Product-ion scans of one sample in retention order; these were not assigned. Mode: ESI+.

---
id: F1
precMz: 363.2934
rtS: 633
mz: [95.0917,98.9774,112.0530,117.0888,145.0972,146.1087,147.9864,149.0910,172.0818,178.1251,185.0228,196.0657,197.0634,217.0499,217.1563,229.0367,243.0316,253.7482,263.1041,307.9257,321.1752,321.2079,323.2433,331.2760,346.3199,352.6519,361.2374,363.2907]
intensity: [83,74,73,84,68,72,68,126,79,76,65,69,64,73,71,70,73,79,79,65,100,75,71,74,73,72,325,999]

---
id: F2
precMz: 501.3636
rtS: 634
mz: [95.0928,107.0888,119.0911,121.1075,131.0876,133.1020,134.0728,159.0353,161.1000,163.0333,173.0610,173.1342,176.0469,190.1272,203.1452,219.1174,229.1907,234.1251,278.1811,279.1657,298.0752,315.1425,357.1869,426.4598,499.2805,499.3575,499.3835,501.3689]
intensity: [77,74,72,90,75,87,83,62,116,63,66,65,85,67,76,70,73,95,64,89,63,70,69,66,94,287,491,999]

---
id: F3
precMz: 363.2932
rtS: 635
mz: [95.0889,98.9778,115.0202,117.0758,120.0932,151.0757,166.1161,177.0558,177.1219,181.1177,190.1299,191.1353,199.1434,200.1391,202.1053,205.1559,235.1175,245.1028,265.2169,271.7929,303.1986,323.2592,334.2399,339.2218,361.2401,361.3084,361.3792,363.2906]
intensity: [132,297,127,118,122,186,122,113,122,118,195,250,116,116,138,130,147,114,114,139,290,134,163,116,527,116,200,999]

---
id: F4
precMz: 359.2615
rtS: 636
mz: [95.0879,121.1021,133.1049,135.1189,135.1543,147.1217,151.1219,160.1323,161.1346,163.1493,169.1277,175.1504,177.1669,190.1313,195.1400,199.1427,203.1802,221.1504,226.2563,227.2637,231.2535,256.1507,256.1857,303.2083,303.2332,321.2213,329.1663,339.2231]
intensity: [241,304,384,513,261,473,460,238,999,486,400,367,377,404,420,566,400,331,354,258,271,255,251,334,334,522,241,447]

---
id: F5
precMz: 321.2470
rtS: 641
mz: [105.0727,107.0899,113.0637,116.9705,119.0891,121.0658,121.0995,123.0806,125.1178,131.0866,131.1028,137.1333,145.1008,147.1230,155.1503,157.1007,163.1509,165.0938,173.1334,175.1470,188.1630,201.1660,215.1049,255.1243,269.2268,287.2436,305.2504,321.2451]
intensity: [250,135,122,78,160,121,94,87,76,164,74,132,108,109,124,110,127,152,118,75,75,86,75,76,90,151,153,999]

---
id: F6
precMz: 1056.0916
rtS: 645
mz: [169.0964,197.1675,247.1470,272.1084,275.1428,346.1830,385.1981,403.2039,404.2034,454.2197,496.2632,516.2867,567.3073,587.3250,609.3471,644.3556,678.3753,679.3762,680.3798,698.3954,699.3992,747.3642,791.4612,792.4675,809.4655,860.4545,861.4544,922.5657]
intensity: [355,304,318,942,382,370,541,900,307,999,583,614,413,392,800,349,844,350,316,415,314,772,681,434,339,389,345,418]

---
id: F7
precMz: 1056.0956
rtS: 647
mz: [169.0983,247.1473,272.1113,275.1457,385.1936,393.2577,403.2022,404.2061,454.2207,472.2359,496.2671,497.2688,567.3062,585.3124,586.3108,587.3282,609.3547,678.3695,679.3801,698.4016,747.3610,791.4570,792.4672,793.4625,809.4693,860.4544,922.5548,923.5652]
intensity: [306,336,619,328,522,340,776,384,999,314,630,338,312,338,371,728,598,697,384,493,465,769,553,321,376,386,367,324]

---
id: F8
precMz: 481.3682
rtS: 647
mz: [109.1035,133.0298,137.0954,140.0703,150.1341,157.0884,165.0933,166.0943,167.1476,175.1493,179.1062,183.0838,187.1546,189.1307,193.1263,205.1518,317.2469,321.2408,321.2820,335.0200,343.2271,343.2783,355.2170,359.2671,387.2891,451.3659,479.3593,481.3629]
intensity: [177,101,89,94,100,98,999,403,97,174,160,170,96,140,102,108,114,132,273,101,104,92,96,128,97,114,102,499]

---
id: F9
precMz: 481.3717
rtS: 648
mz: [105.0357,137.1375,146.9678,149.0946,164.8072,165.0948,166.0975,169.0937,179.0858,192.1251,199.0005,200.0127,205.1258,206.1310,214.1760,277.2206,281.2498,313.2083,321.2798,356.2260,388.3135,397.3127,405.2714,465.3503,478.3262,479.3219,479.3695,481.3738]
intensity: [122,197,144,219,122,999,184,124,122,134,122,122,184,124,124,147,122,129,135,165,164,129,129,134,159,134,155,834]

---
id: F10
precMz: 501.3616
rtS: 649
mz: [71.0670,95.0899,106.0813,108.0764,109.1018,126.0891,130.0526,135.0459,145.0973,151.1150,173.1454,187.1563,199.1114,213.0981,247.1769,251.1775,253.0396,265.0553,265.2398,269.2268,279.1593,306.1703,330.7229,407.8909,498.0507,498.3792,499.3822,501.3624]
intensity: [56,57,65,54,60,60,74,60,76,53,57,58,67,56,82,65,56,64,60,55,74,53,56,56,60,166,158,999]

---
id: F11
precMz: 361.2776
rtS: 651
mz: [80.0190,98.9764,120.0997,121.0973,135.1205,136.1220,147.1183,149.0946,150.1341,157.1109,159.0302,159.1129,165.1695,166.1238,168.1183,170.1134,171.1260,177.1251,187.0606,189.1233,198.1299,202.1293,207.1341,237.0762,249.8432,273.1119,321.2390,361.2779]
intensity: [59,224,49,64,54,55,49,77,76,52,56,59,48,50,93,48,51,54,69,52,54,49,55,54,51,50,49,999]

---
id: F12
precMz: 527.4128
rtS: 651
mz: [98.9768,109.1023,121.1039,133.0925,169.1219,177.1215,189.1238,189.2155,190.1227,191.1233,197.9516,198.1291,198.1810,199.1351,207.1341,283.1708,335.2310,358.2686,358.7700,359.2729,359.7698,360.7741,377.2446,378.2495,507.3288,524.3883,525.2986,525.3541]
intensity: [182,54,77,69,63,71,462,47,60,47,48,999,56,144,132,49,99,917,350,207,71,45,190,45,45,48,62,47]

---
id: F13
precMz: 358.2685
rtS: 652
mz: [95.0868,98.9773,105.0736,107.0848,109.1031,113.0641,119.0872,121.1035,133.1020,135.1203,145.1022,149.1373,151.1508,157.1035,159.1137,168.1169,177.1248,180.1146,186.1326,189.1252,198.1282,268.3173,285.2598,303.2792,321.2848,322.2867,323.2939,358.2664]
intensity: [250,569,170,170,160,170,133,197,133,153,149,164,136,129,424,263,295,138,207,999,882,115,186,119,574,183,116,193]

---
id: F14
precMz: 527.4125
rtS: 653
mz: [98.9773,99.0841,107.1042,109.1036,133.0824,134.0887,135.1179,177.1236,189.1245,190.1314,190.7826,191.1169,198.1297,199.1337,207.1078,207.1329,208.1360,245.2258,321.2865,328.2207,358.1638,358.2679,358.7661,358.8450,359.2734,360.1604,377.2446,378.2514]
intensity: [305,65,59,84,102,65,64,107,774,82,58,72,999,61,57,169,63,65,109,57,65,979,358,60,109,80,287,61]

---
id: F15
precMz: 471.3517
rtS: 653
mz: [147.1177,149.0934,155.0126,159.1203,165.0917,172.1259,173.0666,175.1514,177.1614,189.0568,189.1700,199.1530,223.1163,235.1600,241.1940,244.0922,278.1144,293.1908,294.1071,301.7443,309.3221,313.2183,321.2794,322.2867,406.1255,408.7617,435.4672,471.3507]
intensity: [29,27,25,27,26,27,27,52,31,39,30,25,27,27,27,25,32,27,25,31,38,25,107,32,28,27,31,999]

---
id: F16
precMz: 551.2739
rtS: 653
mz: [378.2322,408.2325,421.2381,423.2567,424.2648,435.2256,436.2315,449.2400,450.2462,451.2539,452.2548,453.2645,463.2202,464.2280,477.2308,478.2438,495.2830,496.2881,507.2487,508.2491,509.2519,522.2726,523.2775,524.2819,525.2852,536.2518,537.2523,551.2729]
intensity: [14,15,16,49,19,15,23,37,17,56,30,16,26,13,14,17,135,38,17,35,14,18,368,171,37,53,16,999]

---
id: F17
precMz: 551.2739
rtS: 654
mz: [408.2306,421.2114,423.2572,435.2281,436.2278,437.2360,438.2233,449.2399,450.2470,451.2560,452.2559,463.2200,477.2384,478.2365,495.2827,496.2860,497.2900,508.2528,509.2627,522.2681,523.2784,523.3630,524.2804,525.2867,535.2340,536.2495,537.2583,551.2744]
intensity: [18,28,47,23,35,14,14,30,28,66,23,21,14,15,125,53,14,40,28,23,378,24,121,38,14,53,34,999]

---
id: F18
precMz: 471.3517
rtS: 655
mz: [109.1161,119.0715,133.1070,147.1184,155.0694,159.1178,163.9939,173.0791,173.1314,185.0524,191.0765,207.0621,219.2143,223.0985,240.1887,247.1014,248.8167,251.0923,299.2324,321.2814,322.2728,322.2976,391.1640,393.2267,409.3527,428.3537,433.1310,471.3524]
intensity: [57,53,83,47,45,49,51,49,70,48,51,45,57,47,47,51,46,46,52,115,47,59,45,54,53,49,50,999]

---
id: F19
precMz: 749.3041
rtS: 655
mz: [194.1283,197.0246,225.0179,240.0059,241.0108,358.2646,358.7725,361.2685,377.1439,377.2408,378.1462,395.1525,413.1573,413.2860,413.3288,413.8072,453.3044,471.3415,547.2676,548.2820,578.1639,579.1712,580.1813,590.4301,591.4306,608.4457,747.5038,749.3087]
intensity: [243,117,114,268,138,202,203,113,401,448,214,301,121,128,131,153,112,215,150,370,953,605,152,517,206,112,130,999]

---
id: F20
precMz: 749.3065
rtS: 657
mz: [127.9596,163.1246,165.0870,245.2335,255.2188,289.1589,293.1537,321.2459,377.1396,377.2456,378.1409,378.2473,395.1503,396.1601,413.8105,431.3606,510.2567,547.2790,548.2860,578.1606,579.1743,580.1720,590.4337,591.4236,592.4414,608.4374,615.3674,749.3029]
intensity: [179,194,269,191,196,232,196,235,651,232,496,213,339,280,189,218,181,360,339,912,477,225,547,293,411,269,220,999]

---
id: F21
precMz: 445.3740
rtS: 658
mz: [95.0850,119.0867,137.0991,139.1207,147.1199,153.8072,155.0125,163.1512,165.0930,166.0967,177.1708,191.1072,191.1797,201.1655,203.1810,205.1243,229.2058,235.1784,245.2303,257.1569,288.1920,292.0824,357.2800,393.2308,430.3597,441.2273,443.2958,443.3422]
intensity: [44,39,97,48,98,45,42,55,999,158,71,70,69,87,60,54,46,51,63,41,47,40,48,49,40,43,41,125]

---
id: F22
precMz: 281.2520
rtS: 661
mz: [107.0876,111.0829,112.0887,121.0283,121.0776,121.1038,123.1211,133.0642,137.1303,138.1051,139.0082,147.1316,149.0247,150.0303,156.8878,157.9641,163.0712,166.9960,175.1407,183.0139,197.8845,208.9888,213.1327,225.1269,226.1343,247.2422,253.1579,255.2130]
intensity: [195,124,109,102,102,108,104,120,104,109,108,115,999,275,122,128,137,106,117,120,108,109,133,142,104,135,111,122]

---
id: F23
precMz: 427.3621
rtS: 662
mz: [94.0720,109.1025,122.1055,123.0826,137.0947,144.0137,151.0755,156.0749,165.0933,166.0948,173.1366,175.1196,175.1450,177.0900,177.1615,179.1460,189.1685,205.1283,217.1180,222.0813,247.0389,248.1242,261.0893,269.0991,293.2861,348.3904,410.3426,427.3642]
intensity: [156,152,136,195,205,136,711,165,999,181,138,140,205,140,193,136,372,360,193,132,136,146,140,142,136,142,148,187]

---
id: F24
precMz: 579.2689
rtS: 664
mz: [106.0011,122.0676,165.0671,200.0824,283.1926,303.2375,317.2155,329.0106,374.6567,384.2087,392.4619,435.2220,447.2186,448.2296,462.2446,463.2697,489.2753,501.2793,506.2483,507.2843,517.2706,534.4548,535.2759,536.2822,537.2855,538.2933,577.4133,579.2688]
intensity: [35,43,44,37,38,36,46,35,35,44,41,92,47,42,37,55,89,38,98,68,61,40,999,543,114,40,41,79]

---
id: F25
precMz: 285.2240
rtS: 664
mz: [105.0728,107.0474,109.1004,115.0526,121.1027,135.1203,136.9719,137.0300,144.0685,146.1045,147.1189,159.0840,159.1201,161.1010,163.1159,173.1482,175.1178,183.1172,187.1131,201.0612,201.1301,220.8741,233.9086,239.2897,240.2285,242.1664,243.1743,285.2254]
intensity: [178,70,197,130,111,189,66,71,74,70,117,105,88,112,133,128,71,69,110,89,145,70,113,74,67,70,67,999]

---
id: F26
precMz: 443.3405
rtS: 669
mz: [107.0865,110.1066,114.9945,119.0875,121.1034,129.1043,131.0016,133.1027,145.1052,149.0975,149.1306,163.1498,165.0931,173.1077,184.0369,185.1319,205.1249,243.0311,243.2087,247.2106,250.1981,254.0930,271.1853,328.2505,353.1890,369.3089,441.2950,443.3382]
intensity: [162,118,123,117,201,117,130,210,206,191,110,169,436,123,115,123,176,152,122,139,118,125,139,140,128,113,122,999]

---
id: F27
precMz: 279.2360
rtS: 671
mz: [85.0622,93.0760,95.0873,105.0751,109.1030,113.0968,120.9681,121.0343,121.1033,122.0352,125.0576,130.9993,131.0871,133.0980,147.1186,149.0258,154.9976,156.8910,165.1515,174.0751,184.0208,192.9135,204.1207,207.0391,217.1679,235.1081,237.1927,261.2434]
intensity: [115,98,141,105,228,123,89,97,163,91,88,94,160,131,94,999,87,179,89,91,99,111,89,97,102,97,89,89]

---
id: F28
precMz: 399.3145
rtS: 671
mz: [105.0712,107.0894,109.1061,122.1560,141.0002,144.9623,149.1366,150.0925,162.1383,177.0979,183.1186,189.9636,199.0969,201.9031,205.0013,263.1198,272.1343,283.1391,290.2541,295.2399,321.2441,331.2212,343.2333,357.2878,370.2838,375.9587,378.2786,399.3121]
intensity: [161,232,152,159,157,159,161,145,143,143,163,166,159,152,147,161,230,145,145,143,152,173,152,143,152,143,145,999]

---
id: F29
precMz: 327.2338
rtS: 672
mz: [107.0887,121.1033,125.0665,147.1218,151.0731,158.0989,161.8423,163.1142,165.1208,177.0926,181.0773,191.9181,193.0478,203.0004,203.1817,229.1030,251.9209,252.0471,258.1554,261.1052,270.1029,272.1237,287.0862,292.6974,294.2878,324.1221,325.2202,327.2335]
intensity: [93,96,96,234,109,95,98,99,106,103,93,92,112,98,106,99,106,96,93,93,145,98,104,101,95,93,193,999]

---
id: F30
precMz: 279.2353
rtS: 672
mz: [93.0709,95.0844,97.0664,105.0713,107.0871,109.1057,119.0877,121.0390,121.1081,125.0442,130.0524,131.0893,133.1029,137.1318,149.0271,149.0982,151.0323,156.8905,159.1353,174.8986,179.1406,181.1174,181.9638,191.1461,192.9080,207.2079,210.9703,212.0717]
intensity: [199,144,105,259,135,259,175,190,123,115,118,157,126,175,999,105,116,138,110,128,123,180,118,133,110,105,105,103]

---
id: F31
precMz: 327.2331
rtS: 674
mz: [109.0620,109.1042,117.9569,121.1037,131.0926,135.1164,146.0604,149.0229,149.1297,155.0891,156.0982,166.0493,171.0192,171.0816,172.0136,233.2373,250.1037,265.1064,266.1743,267.1658,269.2261,282.1865,283.2560,285.2644,294.1751,309.1156,321.2368,327.2338]
intensity: [110,102,102,121,103,102,86,100,102,113,107,93,86,97,106,97,86,90,97,196,89,97,102,110,91,87,102,999]

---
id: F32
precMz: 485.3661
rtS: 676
mz: [135.0778,141.0544,143.0849,147.1178,149.0666,163.1472,184.9928,186.1381,204.1746,223.1607,233.0492,236.1363,262.0986,274.7235,277.2253,297.1213,309.1017,321.2827,381.3583,390.7786,397.0078,444.3178,471.2965,482.3310,482.3796,483.3514,483.3894,485.3664]
intensity: [70,67,79,117,67,102,73,66,66,80,73,75,70,68,84,78,76,92,66,67,67,66,70,82,69,108,91,999]

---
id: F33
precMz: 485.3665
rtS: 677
mz: [93.0683,123.0804,145.0699,151.0779,153.9426,168.1073,169.9991,181.1227,185.0928,187.1538,199.0996,207.0705,207.1812,218.0091,244.0424,256.2267,263.0101,272.1925,303.2376,321.2853,328.2361,328.2685,337.1805,366.2250,369.0301,395.9312,483.3852,485.3669]
intensity: [61,55,52,53,56,63,61,61,58,65,58,75,62,56,55,57,60,69,89,83,63,53,61,85,53,57,179,999]

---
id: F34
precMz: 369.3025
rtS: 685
mz: [93.0741,107.0846,117.0370,126.9609,140.9932,145.0318,170.9997,174.9915,177.0590,178.0540,178.9811,181.0480,186.9881,187.0071,187.1404,191.0086,201.2061,210.0187,212.0545,217.0097,279.2162,289.2391,308.8574,327.2385,329.2466,354.1762,363.4158,369.3011]
intensity: [122,118,122,131,131,341,129,221,266,120,127,169,131,127,120,120,160,122,127,122,122,122,150,133,160,127,124,999]

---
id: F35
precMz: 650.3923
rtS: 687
mz: [102.0661,116.0750,122.0627,167.1113,173.0800,174.0603,184.0800,189.0708,191.0878,193.1481,202.0696,217.0653,229.0607,235.0738,275.0697,301.1486,307.2265,323.1068,349.0924,350.0970,369.2096,369.2968,370.2182,371.1961,388.3232,426.0648,647.4713,648.4482]
intensity: [163,136,194,122,120,487,120,376,304,136,171,303,130,307,368,421,144,344,293,259,999,259,392,144,275,133,133,202]

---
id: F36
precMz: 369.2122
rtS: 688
mz: [91.0618,118.9693,121.0030,131.0037,134.1184,136.0534,136.9381,145.0290,157.0756,165.0057,166.0773,167.0213,172.0187,173.0762,177.0564,186.9748,197.0628,216.9840,219.0433,231.2741,234.9963,255.0759,267.0614,309.2971,327.2327,329.2413,367.2243,369.2110]
intensity: [116,102,110,124,129,108,105,141,103,110,114,105,105,129,441,149,160,208,119,121,173,122,105,105,145,154,110,999]

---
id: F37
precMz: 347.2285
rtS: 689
mz: [57.9513,69.9984,89.0088,105.0024,106.0066,115.0235,117.0755,119.0821,133.0349,133.0593,137.0951,143.0171,144.0209,145.0135,159.9410,161.0331,163.1470,171.1178,173.0657,179.0446,180.9487,194.0773,217.9150,224.1355,234.9963,303.1911,305.9154,309.2238]
intensity: [97,94,172,645,146,97,121,106,431,100,96,999,152,112,105,187,93,102,93,91,91,97,112,100,125,131,100,184]

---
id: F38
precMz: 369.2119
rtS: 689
mz: [107.0864,109.1013,117.0418,134.1029,139.9821,145.0324,146.0362,149.0639,151.1119,156.9585,156.9859,161.0582,177.0537,184.9871,189.0026,204.0266,227.0548,261.1626,275.0560,287.1968,303.1541,303.1896,317.1984,326.2184,327.2322,329.2556,350.1319,369.2129]
intensity: [104,101,123,116,109,150,111,112,101,104,101,196,338,148,283,114,111,111,106,101,200,107,114,112,218,130,114,999]

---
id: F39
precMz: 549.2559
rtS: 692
mz: [64.0520,137.1369,189.1629,204.1003,206.1158,260.9087,307.2247,413.2659,421.2449,433.2080,434.2499,447.2241,448.2422,449.2459,450.2506,461.2072,475.2173,476.2305,493.2740,513.2991,521.2597,522.2737,523.2736,531.2346,531.3054,532.3029,546.4158,549.2559]
intensity: [35,38,36,34,38,34,46,35,128,132,43,72,35,38,35,45,76,52,156,44,365,217,56,48,51,37,67,999]

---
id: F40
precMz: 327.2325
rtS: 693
mz: [116.0806,116.9701,119.0886,124.9662,133.0294,138.1304,150.0923,151.0777,153.0263,168.0014,181.1118,199.1246,210.9150,211.1172,217.8826,217.9501,219.0461,225.1304,226.1696,240.0773,245.0398,247.1384,266.1644,275.2209,279.2387,294.1235,322.8523,327.2326]
intensity: [121,102,115,101,89,96,105,107,115,91,94,112,110,102,128,101,91,117,91,102,99,97,132,104,101,96,105,999]

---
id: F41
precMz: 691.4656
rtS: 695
mz: [147.1155,151.0728,161.1297,177.1293,264.8989,271.1993,275.1977,291.2397,321.2339,322.2489,331.1880,344.2096,351.2538,363.2939,369.2115,370.2196,380.0777,387.1790,392.2685,406.2168,490.1220,498.1949,507.1213,511.8907,561.1144,633.4650,659.1703,691.4676]
intensity: [74,77,69,63,68,108,65,68,66,72,72,63,82,71,69,80,67,69,66,69,69,72,64,90,67,77,92,999]

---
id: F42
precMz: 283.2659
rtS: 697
mz: [97.0679,119.0517,135.1185,143.1084,149.1352,152.0345,159.1159,161.0817,168.9922,171.0826,173.1326,199.1514,201.0583,201.1295,207.0919,210.8831,213.1321,214.1008,215.1028,215.1416,220.8748,221.1113,222.1104,235.1473,244.1196,252.1287,257.1945,268.1831]
intensity: [306,365,390,306,575,306,382,332,520,332,386,424,319,525,311,554,403,479,311,306,340,407,999,491,315,772,432,399]

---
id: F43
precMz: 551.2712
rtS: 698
mz: [171.1256,183.0107,287.1531,303.1508,394.2042,422.3226,423.2651,433.2094,435.2208,436.2841,449.2266,451.1901,463.2166,464.2162,492.2087,494.2331,495.2491,495.2866,496.2871,521.2604,522.2482,523.2777,524.2781,524.3880,525.2855,549.2529,549.3950,551.2725]
intensity: [33,54,33,35,34,37,55,35,70,38,64,34,60,36,38,49,39,130,39,38,52,413,122,43,59,106,36,999]

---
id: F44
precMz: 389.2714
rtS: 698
mz: [95.0829,123.0361,138.0578,143.0871,145.0099,145.1033,147.1166,149.0233,162.0571,163.1445,175.1324,183.2206,188.9964,198.9788,218.1146,222.1876,229.8525,247.1760,251.1734,253.0229,255.1267,258.1998,270.1693,281.1787,285.1760,301.1743,357.2572,389.2686]
intensity: [135,165,137,141,141,135,145,182,152,135,167,132,172,150,148,150,154,139,163,126,145,137,132,152,139,150,128,999]

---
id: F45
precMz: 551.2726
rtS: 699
mz: [123.9948,146.0842,217.1263,284.0993,376.7176,423.2534,433.2134,435.2396,449.2368,451.2606,452.2780,463.2118,464.2215,473.2915,480.2751,494.2281,494.2444,495.2845,505.2609,508.2558,521.2574,523.2734,523.3555,524.2792,525.2842,534.2493,549.2576,551.2722]
intensity: [22,22,23,27,36,39,23,45,32,40,26,69,31,28,39,31,31,92,27,26,56,316,27,93,30,28,88,999]

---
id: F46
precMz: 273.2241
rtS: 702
mz: [97.0682,105.0718,109.0992,112.0846,121.0660,121.1007,126.0908,135.0761,143.0819,145.0999,145.9977,147.1187,150.9726,163.1087,167.0031,170.1025,171.1207,173.0995,175.1044,176.9943,179.0763,189.1273,191.1501,201.1629,215.1431,247.9701,258.1978,273.2224]
intensity: [229,141,143,146,153,264,155,231,148,229,160,162,150,187,164,150,153,143,259,171,157,153,201,359,222,155,391,999]

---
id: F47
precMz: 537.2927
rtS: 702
mz: [187.0607,407.2308,421.2430,422.2529,423.2606,435.2582,436.2685,437.2761,438.2757,449.2413,450.2422,463.2511,464.2643,465.3048,493.2240,494.2724,507.2402,508.2529,509.2971,510.3018,511.3054,521.2607,522.2662,523.2723,537.2926]
intensity: [14,19,27,32,12,17,14,114,57,52,19,27,12,16,14,18,17,41,396,148,25,22,81,40,999]

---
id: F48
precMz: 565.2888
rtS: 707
mz: [89.1166,149.1028,166.0799,180.0408,180.1111,231.2137,261.1145,302.2194,454.6971,477.3741,493.3092,500.1422,506.2705,507.2437,508.2460,533.2603,534.2695,535.2343,536.2391,537.2736,537.3094,538.3170,550.4774,562.4238,563.2755,563.3348,563.3868,565.2893]
intensity: [29,29,27,32,27,28,32,29,29,28,29,58,60,90,27,29,38,79,28,31,39,30,31,30,35,30,33,999]

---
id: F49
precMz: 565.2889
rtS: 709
mz: [158.9673,194.0608,202.9776,224.0047,233.0157,299.2665,309.0422,313.2202,321.2475,341.2441,347.0186,352.0579,418.2357,446.2471,474.1097,478.2839,491.2593,494.3093,500.0030,506.2783,507.2494,528.4428,533.2631,534.2650,535.2372,560.0187,563.4279,565.2891]
intensity: [39,28,26,33,28,27,26,27,36,28,28,31,28,27,31,29,31,39,27,43,106,28,65,51,52,27,30,999]

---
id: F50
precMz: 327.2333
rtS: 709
mz: [89.0849,95.0858,96.0955,97.1035,116.9703,119.1321,120.9615,121.0988,123.1222,146.1012,148.1506,156.1081,171.1083,187.1537,194.8764,202.1035,202.8842,209.1379,210.8951,236.1576,237.1323,243.9274,245.8903,252.0722,261.8849,267.1295,325.2121,327.2359]
intensity: [137,117,106,112,113,106,148,113,103,108,119,119,106,130,108,135,115,106,106,126,103,121,112,106,113,106,162,999]

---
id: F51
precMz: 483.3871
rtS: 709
mz: [97.1016,116.0155,128.0561,141.0709,151.1463,153.1347,189.0020,189.1632,196.0764,205.0388,213.9341,229.0638,247.1699,257.2394,265.0999,294.1273,294.9955,307.2556,329.0035,331.2716,359.1498,361.2624,377.8455,395.3499,422.4823,481.2650,481.3806,483.3874]
intensity: [125,127,116,109,120,162,105,127,109,105,116,125,105,137,137,112,105,116,109,107,112,114,118,109,132,111,307,999]

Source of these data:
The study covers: Homo sapiens, Rattus norvegicus
Acquired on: maXis
Preparation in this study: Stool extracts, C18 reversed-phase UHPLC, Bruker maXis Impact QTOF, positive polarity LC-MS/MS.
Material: stool
Method: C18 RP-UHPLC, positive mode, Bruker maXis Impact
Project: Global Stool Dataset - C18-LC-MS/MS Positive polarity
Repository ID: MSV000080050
